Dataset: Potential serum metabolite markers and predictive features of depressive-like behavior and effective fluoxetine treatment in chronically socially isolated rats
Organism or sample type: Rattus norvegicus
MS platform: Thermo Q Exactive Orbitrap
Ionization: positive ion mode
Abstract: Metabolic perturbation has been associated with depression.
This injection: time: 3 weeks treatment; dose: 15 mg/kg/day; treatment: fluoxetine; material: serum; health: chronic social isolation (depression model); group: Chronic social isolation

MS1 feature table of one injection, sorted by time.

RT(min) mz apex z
5.03 83.047 1.8e4 -
5.03 221.003 1.8e4 -
5.09 204.138 7.2e5 1
5.09 134.096 5.5e5 -
5.09 265.110 1.9e5 -
5.09 173.096 1.5e5 -
5.09 569.140 1.2e5 -
5.09 156.138 6.7e4 -
5.09 250.038 5.5e4 -
5.09 95.013 4.5e4 -
5.09 180.138 3.7e4 -
5.09 572.341 3.4e4 -
5.09 274.022 2.8e4 -
5.09 122.084 2.4e4 -
5.14 484.204 6.3e5 1
5.14 542.246 3.0e5 1
5.14 149.107 4.9e4 -
5.14 450.378 2.6e4 -
5.20 247.092 1.6e5 -
5.20 214.180 1.3e5 -
5.20 269.074 6.7e4 -
5.20 115.050 5.9e4 -
5.20 202.143 5.5e4 -
5.20 537.133 5.1e4 -
5.20 347.066 4.7e4 -
5.20 186.149 4.3e4 -
5.20 189.079 3.2e4 -
5.20 319.138 2.2e4 -
5.26 102.066 9.1e5 -
5.26 168.065 8.7e5 -
5.26 171.076 7.8e5 1
5.26 116.070 6.1e5 -
5.26 269.110 5.8e5 1
5.26 118.086 5.6e5 -
5.26 172.060 4.6e5 1
5.26 84.044 3.2e5 -
5.26 129.066 3.2e5 -
5.26 187.107 2.8e5 -
5.26 148.042 2.7e5 -
5.26 267.097 1.8e5 -
5.26 294.169 1.5e5 1
5.26 120.044 1.5e5 -
5.26 560.430 1.4e5 1
5.26 184.060 1.3e5 -
5.26 148.112 9.3e4 -
5.26 147.076 7.8e4 -
5.26 169.097 7.6e4 -
5.26 395.144 7.5e4 -
5.26 227.043 7.5e4 -
5.26 190.107 6.7e4 -
5.26 220.100 6.6e4 -
5.26 350.289 6.2e4 -
5.26 170.081 6.1e4 -
5.26 238.111 6.0e4 -
5.26 122.060 5.9e4 -
5.26 124.076 4.8e4 -
5.26 141.102 4.5e4 -
5.26 338.341 4.4e4 -
5.26 143.081 3.7e4 -
5.26 142.086 3.2e4 -
5.26 204.086 2.9e4 -
5.26 234.144 2.8e4 -
5.26 192.032 2.5e4 -
5.26 233.051 2.5e4 -
5.26 190.083 2.5e4 -
5.26 146.081 2.4e4 -
5.26 277.200 2.3e4 -
5.26 150.058 2.3e4 -
5.26 344.227 2.1e4 -
5.26 154.086 2.1e4 -
5.26 163.061 2.0e4 -
5.26 226.144 1.9e4 -
5.26 196.096 1.9e4 -
5.26 91.058 1.8e4 -
5.31 150.055 9.1e5 1
5.31 137.107 4.7e5 1
5.31 253.118 2.0e5 -
5.31 124.112 1.8e5 -
5.31 399.127 1.2e5 -
5.31 271.128 9.7e4 -
5.31 228.195 9.6e4 -
5.31 124.097 9.5e4 -
5.31 188.128 8.8e4 -
5.31 384.346 6.3e4 -
5.31 156.065 5.1e4 -
5.31 239.097 4.9e4 -
5.31 189.080 4.1e4 -
5.31 123.080 4.0e4 -
5.31 204.053 3.9e4 -
5.31 285.084 3.2e4 -
5.31 168.102 3.2e4 -
5.31 241.128 3.0e4 -
5.31 182.081 2.8e4 -
5.31 252.195 2.7e4 -
5.31 252.107 2.7e4 -
5.31 79.990 2.6e4 -
5.31 170.092 2.5e4 -
5.31 263.110 2.5e4 -
5.31 219.112 2.5e4 -
5.31 138.055 2.3e4 -
5.31 94.065 2.0e4 -
5.31 272.185 2.0e4 -
5.31 628.536 1.9e4 -
5.31 126.055 1.8e4 -
5.31 274.164 1.7e4 -
5.31 420.331 1.7e4 -
5.37 138.091 1.1e5 -
5.37 302.170 3.8e4 -
5.37 453.205 3.1e4 -
5.37 230.991 2.8e4 -
5.37 230.046 2.7e4 -
5.37 236.164 2.0e4 -
5.42 183.068 7.5e5 1
5.42 83.058 3.7e5 -
5.42 86.060 2.8e5 -
5.42 234.206 1.8e5 -
5.42 158.117 1.5e5 -
5.42 582.290 1.3e5 1
5.42 165.058 7.0e4 -
5.42 538.482 6.2e4 -
5.42 378.320 6.1e4 -
5.42 230.011 5.6e4 -
5.42 100.039 4.1e4 -
5.42 160.133 3.5e4 -
5.42 172.042 3.4e4 -
5.42 185.056 3.2e4 -
5.42 318.227 2.8e4 -
5.42 558.326 2.7e4 -
5.42 241.086 2.5e4 -
5.42 186.112 2.2e4 -
5.42 202.107 1.9e4 -
5.48 281.106 7.6e5 1
5.48 329.127 4.5e5 1
5.48 512.467 2.6e5 1
5.48 208.064 1.9e5 -
5.48 267.058 1.6e5 -
5.48 254.111 1.4e5 -
5.48 135.092 7.6e4 -
5.48 223.144 6.8e4 -
5.48 293.113 5.8e4 -
5.48 262.103 5.1e4 -
5.48 550.392 4.5e4 -
5.48 511.128 4.5e4 -
5.48 508.084 4.3e4 -
5.48 557.139 4.0e4 -
5.48 268.970 3.6e4 -
5.48 191.045 3.4e4 -
5.48 213.123 2.4e4 -
5.48 296.043 2.2e4 -
5.48 306.100 2.2e4 -
5.53 232.129 1.6e6 1
5.53 113.034 1.3e6 1
5.53 245.076 6.9e5 1
5.53 215.102 6.1e5 1
5.53 145.049 2.5e5 -
5.53 242.032 2.3e5 -
5.53 173.092 2.3e5 -
5.53 489.146 1.9e5 -
5.53 127.086 1.6e5 -
5.53 510.451 1.3e5 1
5.53 503.128 9.8e4 -
5.53 154.061 4.6e4 -
5.53 559.175 4.4e4 -
5.53 394.170 3.6e4 -
5.53 259.059 3.3e4 -
5.53 486.101 3.1e4 -
5.53 159.124 3.0e4 -
5.53 197.092 2.9e4 -
5.53 189.123 2.4e4 -
5.59 225.006 3.1e5 -
5.59 180.065 2.8e5 1
5.59 128.070 2.1e5 -
5.59 484.435 7.3e4 -
5.59 278.232 7.1e4 -
5.59 256.110 5.2e4 -
5.59 127.039 4.2e4 -
5.59 256.175 2.0e4 -
5.64 162.055 1.2e6 1
5.64 585.270 3.1e5 1
5.64 126.022 2.2e5 -
5.64 182.048 1.5e5 -
5.64 170.117 1.4e5 -
5.64 294.127 6.6e4 -
5.64 184.037 6.5e4 -
5.64 199.075 5.4e4 -
5.64 604.273 5.1e4 -
5.64 204.030 4.6e4 -
5.64 206.084 3.9e4 -
5.64 479.220 3.8e4 -
5.64 482.419 3.8e4 -
5.64 144.044 3.1e4 -
5.64 87.100 2.3e4 -
5.64 573.355 2.3e4 -
5.64 89.071 2.3e4 -
5.64 202.053 1.8e4 -
5.70 448.341 1.5e6 1
5.70 233.113 9.8e5 1
5.70 88.039 7.2e5 -
5.70 123.091 3.2e5 -
5.70 454.388 3.0e5 1
5.70 456.404 1.5e5 -
5.70 450.358 1.2e5 1
5.70 111.092 8.6e4 -
5.70 250.038 8.2e4 -
5.70 263.993 6.1e4 -
5.70 151.096 5.9e4 -
5.70 240.195 5.2e4 -
5.70 538.280 5.1e4 -
5.70 556.329 4.9e4 -
5.70 239.148 4.4e4 -
5.70 280.048 4.3e4 -
5.70 226.180 4.3e4 -
5.70 178.122 4.3e4 -
5.70 152.107 4.2e4 -
5.70 263.087 3.9e4 -
5.70 332.113 3.6e4 -
5.70 238.115 3.1e4 -
5.70 251.185 3.0e4 -
5.70 298.346 2.3e4 -
5.70 99.063 2.2e4 -
5.70 191.102 2.1e4 -
5.70 164.107 2.0e4 -
5.75 102.066 1.0e6 -
5.75 163.086 6.1e5 -
5.75 182.154 3.7e5 1
5.75 452.373 2.9e5 1
5.75 310.131 2.8e5 1
5.75 200.164 2.4e5 1
5.75 146.060 1.7e5 -
5.75 516.298 1.4e5 1
5.75 480.277 1.4e5 1
5.75 379.168 9.3e4 -
5.75 498.288 8.2e4 -
5.75 134.027 8.1e4 -
5.75 263.102 4.8e4 -
5.75 83.041 4.7e4 -
5.75 446.325 4.6e4 -
5.75 207.112 3.7e4 -
5.75 124.059 1.8e4 -
5.75 198.112 1.8e4 -
5.81 191.077 1.2e6 1
5.81 533.325 6.5e5 1
5.81 213.059 4.2e5 -
5.81 208.097 1.3e5 -
5.81 148.071 1.2e5 -
5.81 131.045 9.7e4 -
5.81 162.091 6.6e4 -
5.81 292.120 5.2e4 -
5.81 175.071 4.6e4 -
5.81 137.046 4.2e4 -
5.81 83.044 2.8e4 -
5.81 391.339 2.7e4 -
5.81 876.557 2.5e4 -
5.86 127.050 5.6e5 1
5.86 414.357 3.8e5 1
5.86 338.166 3.6e5 -
5.86 350.120 1.6e5 -
5.86 412.341 1.6e5 1
5.86 89.043 3.6e4 -
5.86 61.042 3.2e4 -
5.86 139.123 2.7e4 -
5.86 103.054 1.8e4 -
5.92 60.045 7.0e5 -
5.92 422.326 2.6e5 1
5.92 209.128 1.1e5 -
5.92 83.040 8.6e4 -
5.92 85.028 8.2e4 -
5.92 83.081 5.0e4 -
5.92 85.026 4.6e4 -
5.92 84.061 3.4e4 -
5.92 105.953 3.0e4 -
5.92 83.073 2.9e4 -
5.92 103.131 2.7e4 -
5.92 105.044 2.1e4 -
5.92 176.113 1.7e4 -
5.97 396.310 6.1e5 1
5.97 147.092 5.1e5 -
5.97 108.068 3.7e5 1
5.97 181.079 2.1e5 -
5.97 531.309 2.0e5 -
5.97 394.294 1.8e5 1
5.97 63.274 1.6e5 -
5.97 514.283 1.2e5 -
5.97 350.232 9.5e4 -
5.97 235.089 9.0e4 -
5.97 135.092 7.4e4 -
5.97 384.310 5.6e4 -
5.97 158.154 3.5e4 -
5.97 196.133 2.9e4 -
5.97 222.109 2.0e4 -
6.03 190.050 1.5e6 1
6.03 271.092 1.1e6 1
6.03 386.326 3.7e5 1
6.03 492.186 2.0e5 -
6.03 185.071 1.4e5 -
6.03 154.122 7.2e4 -
6.03 146.117 5.8e4 -
6.03 174.076 3.5e4 -
6.03 67.029 3.4e4 -
6.03 392.278 3.4e4 -
6.08 219.097 1.5e6 1
6.08 368.279 1.1e6 1
6.08 130.050 3.4e5 -
6.08 308.221 2.7e5 -
6.08 118.122 2.2e5 -
6.08 184.060 1.7e5 -
6.08 202.071 5.3e4 -
6.08 171.076 5.0e4 -
6.08 132.081 2.0e4 -
6.14 301.171 9.5e5 1
6.14 276.144 8.4e5 1
6.14 174.112 4.9e5 1
6.14 316.136 4.6e5 1
6.14 128.107 4.2e5 1
6.14 303.070 3.9e5 -
6.14 358.294 2.6e5 -
6.14 258.133 2.1e5 -
6.14 325.052 1.5e5 -
6.14 83.051 1.2e5 -
6.14 156.065 1.1e5 -
6.14 230.138 1.1e5 -
6.14 356.279 8.0e4 -
6.14 83.080 7.7e4 -
6.14 73.537 7.0e4 -
6.14 248.149 6.6e4 -
6.14 315.094 6.3e4 -
6.14 238.111 6.1e4 -
6.14 238.074 5.9e4 -
6.14 228.159 5.0e4 -
6.14 222.149 4.3e4 -
6.14 394.078 4.2e4 -
6.14 198.112 3.4e4 -
6.14 60.081 2.9e4 -
6.14 356.352 2.6e4 -
6.14 285.334 2.3e4 -
6.14 60.056 2.3e4 -
6.14 309.126 2.2e4 -
6.14 141.066 2.1e4 -
6.19 113.107 7.4e5 1
6.19 342.263 7.3e5 1
6.19 110.020 4.3e5 -
6.19 150.091 4.3e5 -
6.19 202.143 1.3e5 -
6.19 365.191 9.9e4 -
6.19 384.050 6.2e4 -
6.19 208.060 6.1e4 -
6.19 168.102 4.5e4 -
6.19 180.138 3.7e4 -
6.19 83.077 3.5e4 -
6.19 212.149 3.4e4 -
6.19 212.128 2.7e4 -
6.25 221.036 8.2e5 1
6.25 235.107 1.4e5 -
6.25 290.123 1.0e5 -
6.25 186.067 8.4e4 -
6.25 168.123 3.5e4 -
6.25 61.041 3.4e4 -
6.25 97.039 3.1e4 -
6.25 107.060 3.1e4 -
6.25 286.139 2.3e4 -
6.30 176.128 7.5e5 -
6.30 156.138 1.4e5 -
6.30 169.061 8.1e4 -
6.30 130.061 5.6e4 -
6.36 124.087 1.5e5 -
6.36 174.149 1.2e5 -
6.36 269.095 9.7e4 -
6.36 340.247 8.7e4 -
6.36 280.084 7.4e4 -
6.36 254.105 7.3e4 -
6.36 328.248 6.5e4 -
6.36 740.520 5.0e4 -
6.36 371.371 5.0e4 -
6.36 742.535 4.6e4 -
6.36 125.071 3.7e4 -
6.36 96.044 3.6e4 -
6.36 294.227 3.4e4 -
6.36 165.102 2.1e4 -
6.42 116.107 1.1e6 -
6.42 211.069 9.9e5 1
6.42 74.096 6.4e5 -
6.42 191.062 3.2e5 -
6.42 141.010 2.5e5 -
6.42 160.097 2.2e5 -
6.42 348.122 2.0e5 -
6.42 250.143 1.8e5 -
6.42 193.059 1.1e5 -
6.42 690.505 6.4e4 -
6.42 716.519 5.8e4 -
6.42 96.057 3.5e4 -
6.42 110.060 3.3e4 -
6.42 238.082 2.5e4 -
6.47 314.232 1.3e6 1
6.47 398.053 2.3e5 -
6.47 125.107 1.5e5 -
6.47 381.026 1.2e5 -
6.47 143.007 6.9e4 -
6.47 233.128 6.6e4 -
6.53 480.277 1.4e6 1
6.53 516.298 8.5e5 1
